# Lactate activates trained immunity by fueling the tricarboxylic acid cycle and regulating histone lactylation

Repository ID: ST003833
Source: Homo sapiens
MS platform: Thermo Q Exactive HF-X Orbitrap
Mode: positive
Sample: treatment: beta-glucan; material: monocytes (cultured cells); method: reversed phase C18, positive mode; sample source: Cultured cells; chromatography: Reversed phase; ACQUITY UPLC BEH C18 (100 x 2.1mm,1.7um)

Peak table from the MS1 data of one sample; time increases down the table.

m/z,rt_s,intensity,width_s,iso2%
151.0052,770,3.4e5,6,-
119.9752,770,3.2e5,9,-
89.9609,770,3.0e5,6,-
91.5046,770,2.9e5,6,-
120.9592,770,2.8e5,6,-
87.9604,770,2.7e5,13,-
110.9567,770,2.5e5,8,-
96.9607,770,2.5e5,12,-
119.9794,770,2.4e5,8,-
128.9797,770,2.4e5,7,-
103.9622,770,2.3e5,6,-
106.5201,770,2.2e5,4,-
89.5067,770,2.1e5,7,-
144.0105,770,2.0e5,8,-
142.9910,770,1.7e5,7,-
149.0233,770,1.7e5,26,-
74.0964,770,1.7e5,13,-
124.9724,770,1.6e5,6,-
129.9707,770,1.4e5,8,-
92.9462,770,1.4e5,7,-
126.9674,770,1.3e5,8,-
104.1070,770,1.1e5,6,-
132.5367,770,1.1e5,7,-
135.9564,770,1.1e5,12,-
133.3817,770,1.0e5,9,-
88.0787,770,9.2e4,5,-
72.9575,770,8.9e4,12,-
78.9486,770,8.5e4,7,-
102.9649,770,8.4e4,7,-
142.4260,770,7.7e4,6,-
141.4933,770,7.7e4,7,-
129.9952,770,7.6e4,7,-
102.9543,770,7.4e4,8,-
94.0839,770,7.1e4,26,-
120.9946,770,6.6e4,9,-
119.4759,770,5.7e4,11,-
135.9718,770,5.3e4,4,-
108.0807,770,5.0e4,35,-
121.9727,770,4.3e4,13,-
94.9458,770,4.3e4,5,-
114.9769,771,4.0e5,3,-
96.9376,771,3.9e5,9,-
155.0032,771,3.7e5,4,-
126.9482,771,3.1e5,9,-
114.9482,771,2.9e5,6,-
81.9505,771,2.5e5,4,-
131.9875,771,2.4e5,6,-
111.9823,771,2.3e5,4,-
111.9611,771,2.2e5,6,-
137.9642,771,1.7e5,17,-
128.9870,771,1.6e5,9,-
89.4653,771,1.6e5,10,-
146.9492,771,1.4e5,4,-
80.0495,771,1.4e5,15,-
115.9560,771,1.2e5,5,-
98.9532,771,1.1e5,7,-
83.9662,771,1.0e5,7,-
99.9609,771,9.4e4,7,-
133.3829,771,8.1e4,11,-
76.9330,771,8.0e4,8,-
132.5356,771,7.5e4,12,-
103.0754,773,4.1e5,11,-
89.0597,773,4.0e5,11,-
158.9630,773,3.8e5,7,-
130.9795,773,3.5e5,5,-
122.9294,773,3.4e5,3,-
117.0910,773,1.0e5,11,-
84.9300,773,5.8e4,8,-
109.0240,773,5.1e4,8,-
83.0855,773,4.4e4,17,-
121.0440,774,4.3e5,5,-
135.0232,774,4.3e5,6,-
133.9268,774,3.2e5,7,-
124.9266,774,2.9e5,4,-
123.0033,774,1.6e5,8,-
133.9301,774,1.5e5,5,-
95.0084,774,6.5e4,6,-
77.0178,774,4.0e4,6,-
128.9871,775,2.7e5,18,-
148.0021,775,2.0e5,10,-
153.0337,775,1.3e5,11,-
100.9524,775,1.1e5,16,-
139.9530,775,1.0e5,8,-
132.9685,775,8.8e4,12,-
150.9978,775,7.7e4,14,-
94.9553,775,6.2e4,9,-
129.9719,775,4.1e4,8,-
96.9535,775,4.0e4,5,-
155.0295,775,3.9e4,8,-
150.9516,775,3.6e4,9,-
137.0459,775,2.1e4,13,-
135.9817,776,2.9e5,14,-
71.9293,776,1.8e5,20,-
158.9977,776,1.5e5,15,-
115.9756,776,1.0e5,14,-
121.9661,776,9.6e4,25,-
113.0189,776,4.7e4,27,-
126.9918,776,3.0e4,7,-
105.9712,778,4.3e5,16,-
70.9418,778,5.0e4,22,-
123.9644,778,3.7e4,18,-
107.0855,778,1.7e4,47,-
106.9675,778,1.6e4,7,-
84.0444,779,3.8e5,16,-
116.0706,779,3.6e5,43,-
129.9552,779,2.0e5,15,-
88.0393,779,5.4e4,32,-
103.9394,779,5.1e4,33,-
146.9802,779,1.7e4,14,-
139.0421,779,1.2e4,8,-
73.9449,780,1.2e5,41,-
149.9571,780,3.2e4,6,-
87.9445,782,3.8e4,38,-
137.9610,782,2.1e4,26,-
142.1227,782,2.0e4,38,-
149.9939,782,1.4e4,15,-
147.9656,784,2.7e5,38,-
91.9555,784,2.2e5,31,-
146.9375,784,1.1e5,33,-
110.0600,784,7.2e4,109,-
158.1539,784,2.9e4,32,-
127.0390,785,2.5e5,29,-
150.9615,785,9.5e4,38,-
130.9652,785,3.8e4,28,-
121.1011,785,1.5e4,19,-
103.0389,787,4.2e5,95,-
145.0495,787,4.2e5,28,-
153.9922,787,6.4e4,34,-
149.9645,787,2.9e4,24,-
112.9998,787,1.8e4,30,-
133.0858,787,9.1e3,12,-
149.9581,789,3.1e4,12,-
149.9573,789,2.8e4,19,-
159.9719,794,1.2e4,10,-
149.8362,795,1.4e4,14,-
147.9452,795,1.1e4,35,-
150.0852,795,6.3e3,19,-
98.9841,797,3.3e5,69,-
157.0177,797,1.0e4,42,-
131.9742,799,1.7e5,39,-
158.0170,799,1.2e4,38,-
159.9459,802,8.6e3,23,-
113.9615,804,1.0e4,37,-
139.9767,804,8.7e3,44,-
144.0767,804,6.6e3,39,-
138.9535,806,1.0e4,30,-
91.9402,808,5.9e3,11,-
87.0998,808,5.5e3,21,-
145.9297,809,2.4e4,44,-
154.9817,809,1.3e4,41,-
149.9645,811,1.8e4,30,-
113.9404,811,7.8e3,35,-
152.1069,811,5.2e3,25,-
141.9508,811,4.2e3,14,-
114.9715,813,4.2e5,73,-
126.9715,813,3.9e5,62,-
135.9454,813,1.7e5,39,-
133.9500,813,1.2e4,35,-
159.9731,813,7.8e3,7,-
148.0602,813,6.8e3,19,-
84.9457,813,5.7e3,38,-
132.9694,813,4.3e3,11,-
149.9655,815,1.3e4,25,-
159.9725,815,1.2e4,25,-
86.9557,815,4.6e3,18,-
119.0491,815,4.1e3,12,-
97.5204,816,6.1e3,36,-
154.9667,820,1.6e4,83,-
116.9744,822,4.6e3,14,-
128.9478,825,1.5e4,38,-
150.0913,827,5.4e3,29,-
158.9613,831,3.5e5,28,-
130.9664,831,2.6e5,52,-
144.1383,831,4.0e3,12,-
118.9673,832,2.2e4,7,-
88.5151,832,9.7e3,41,-
132.0767,832,4.8e3,14,-
149.9776,832,4.1e3,25,-
134.9620,834,4.5e3,14,-
145.0494,836,4.0e5,31,-
149.9629,836,2.4e4,11,-
159.9727,836,1.3e4,51,-
120.0655,836,4.1e3,13,-
142.9663,838,3.7e5,81,-
131.9504,838,3.3e5,13,-
103.0865,839,4.9e3,36,-
154.0610,839,4.4e3,24,-
146.9613,841,2.5e5,61,-
84.0444,841,1.9e5,13,-
118.9673,841,2.3e4,20,-
73.0648,843,2.6e5,22,-
88.0230,843,5.2e3,31,-
126.9914,843,5.1e3,17,-
146.9667,843,4.1e3,15,-
126.9715,845,3.6e5,26,-
125.0426,845,5.0e3,56,-
102.0662,847,5.9e3,43,-
153.9590,847,5.1e3,18,-
139.9798,847,4.8e3,33,-
106.0862,847,3.8e3,11,-
130.9426,847,3.8e3,11,-
98.9841,849,2.7e5,13,-
124.0870,849,4.7e3,20,-
73.0648,850,2.6e5,7,-
84.0444,850,1.9e5,17,-
128.9423,854,5.1e3,39,-
88.0757,856,3.4e5,35,-
125.1074,856,4.2e3,39,-
118.9673,860,2.2e4,9,-
128.9541,860,8.0e3,13,-
107.0283,860,5.7e3,42,-
126.0219,860,4.0e3,24,-
121.0164,862,4.7e3,24,-
99.9480,863,4.7e3,17,-
144.9583,867,4.6e3,28,-
85.9448,867,4.3e3,28,-
141.1274,867,4.1e3,17,-
88.0756,869,4.4e5,11,-
145.0494,869,3.3e5,30,-
98.9841,869,2.5e5,15,-
115.9640,869,4.0e4,13,-
120.0654,869,5.0e3,22,-
132.9746,869,4.1e3,15,-
114.9714,871,3.3e5,15,-
128.9553,871,4.2e3,15,-
126.9715,873,3.1e5,24,-
130.9663,873,1.9e5,35,-
102.9702,873,4.6e4,37,-
84.9457,873,5.0e3,20,-
122.9384,873,4.6e3,29,-
159.9660,874,5.2e3,22,-
87.0633,874,4.0e3,17,-
120.0807,874,3.9e3,13,-
149.9531,878,1.2e4,22,-
131.9696,878,5.2e3,24,-
114.9875,880,4.5e3,39,-
149.0137,882,3.9e3,26,-
102.9702,884,5.2e4,11,-
131.0451,884,4.3e3,15,-
155.0338,884,3.7e3,17,-
140.1069,889,3.8e3,17,-
